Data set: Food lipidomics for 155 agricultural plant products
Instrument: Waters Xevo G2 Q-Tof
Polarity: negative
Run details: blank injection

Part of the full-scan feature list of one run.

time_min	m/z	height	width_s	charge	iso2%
11.06	124.052	2.7e2	3	-	-
11.07	669.455	2.0e2	2	-	-
11.07	699.493	1.3e2	2	-	-
11.08	695.463	4.8e2	2	-	-
11.08	221.842	3.7e2	2	-	-
11.08	174.957	1.6e2	1	-	-
11.09	286.756	2.0e2	2	-	-
11.09	123.057	2.6e2	1	-	-
11.10	121.027	2.1e2	2	-	-
11.10	127.052	1.6e2	5	-	-
11.11	144.884	3.4e2	1	-	-
11.11	201.957	1.2e2	2	-	-
11.11	187.944	1.6e2	2	-	-
11.12	693.455	4.2e2	4	1	64
11.12	216.907	2.1e2	2	-	-
11.12	137.008	1.1e2	5	-	-
11.13	134.036	2.1e2	2	-	-
11.13	127.047	1.1e2	2	-	-
11.13	142.889	2.0e2	1	-	-
11.14	219.845	4.5e2	1	-	-
11.14	669.441	2.8e2	2	-	-
11.14	696.472	1.7e2	3	-	-
11.14	145.055	3.2e2	1	-	-
11.14	199.804	3.0e2	5	-	-
11.14	485.282	2.2e2	1	-	-
11.14	669.468	1.2e2	3	-	-
11.15	157.928	1.9e2	1	-	-
11.15	672.482	1.4e2	3	-	-
11.15	124.049	2.9e2	2	-	-
11.15	494.109	2.7e2	1	-	-
11.15	138.018	1.9e2	2	-	-
11.15	257.824	1.3e2	2	-	-
11.15	131.036	1.3e2	2	-	-
11.16	142.882	4.1e2	3	-	-
11.16	106.037	2.2e2	2	-	-
11.16	695.451	2.9e2	2	-	-
11.16	288.899	1.4e2	1	-	-
11.18	134.038	1.6e2	1	-	-
11.18	121.027	2.5e2	2	-	-
11.19	146.963	3.8e2	2	-	-
11.19	160.840	2.1e2	4	-	-
11.20	123.055	2.0e2	4	-	-
11.20	146.880	3.5e2	1	-	-
11.21	219.847	2.7e2	3	-	-
11.21	697.480	1.7e2	2	-	-
11.21	106.039	2.6e2	4	-	-
11.21	199.806	3.6e2	1	-	-
11.21	144.880	3.4e2	3	-	-
11.22	124.048	2.2e2	1	-	-
11.22	169.873	1.5e2	1	-	-
11.22	146.968	4.1e2	2	-	-
11.22	162.836	2.8e2	2	-	-
11.22	221.846	2.4e2	6	-	-
11.23	318.718	2.3e2	3	-	-
11.23	195.811	4.9e2	2	-	-
11.23	492.104	2.9e2	2	-	-
11.23	255.824	2.0e2	2	-	-
11.23	134.033	1.8e2	4	-	-
11.24	320.723	4.8e2	2	-	-
11.24	112.997	2.2e2	1	-	-
11.24	261.889	1.7e2	3	-	-
11.24	160.843	1.2e2	3	-	-
11.24	695.455	3.2e2	2	-	-
11.24	182.841	2.9e2	7	-	-
11.24	108.055	1.5e2	2	-	-
11.24	321.963	1.4e2	2	-	-
11.27	124.052	4.0e2	2	-	-
11.27	181.936	1.4e2	1	-	-
11.27	130.041	3.7e2	2	-	-
11.27	326.712	1.4e2	2	-	-
11.27	139.010	2.1e2	3	-	-
11.28	672.459	4.0e2	1	-	-
11.28	201.959	1.6e2	4	-	-
11.28	112.999	1.2e2	3	-	-
11.28	138.019	2.8e2	2	-	-
11.28	324.706	2.2e2	2	-	-
11.29	197.811	4.7e2	4	-	-
11.30	672.473	2.8e2	2	-	-
11.30	492.111	1.4e2	1	-	-
11.30	157.934	1.5e2	2	-	-
11.31	671.461	4.5e2	9	-	-
11.31	148.049	2.9e2	1	-	-
11.31	123.056	2.6e2	2	-	-
11.32	255.820	1.5e2	1	-	-
11.32	691.426	1.3e2	2	-	-
11.32	151.051	1.4e2	2	-	-
11.32	696.466	1.4e2	3	-	-
11.33	695.464	3.0e2	2	-	-
11.34	219.845	2.6e2	3	-	-
11.34	693.460	1.7e2	2	-	-
11.34	182.836	3.2e2	3	-	-
11.35	199.805	3.0e2	2	-	-
11.35	201.957	1.6e2	1	-	-
11.35	106.040	3.6e2	3	-	-
11.35	492.108	2.3e2	2	-	-
11.35	139.006	1.6e2	1	-	-
11.35	121.035	2.5e2	2	-	-
11.36	221.842	4.0e2	2	-	-
11.36	226.898	1.9e2	4	-	-
11.36	146.966	4.2e2	2	-	-
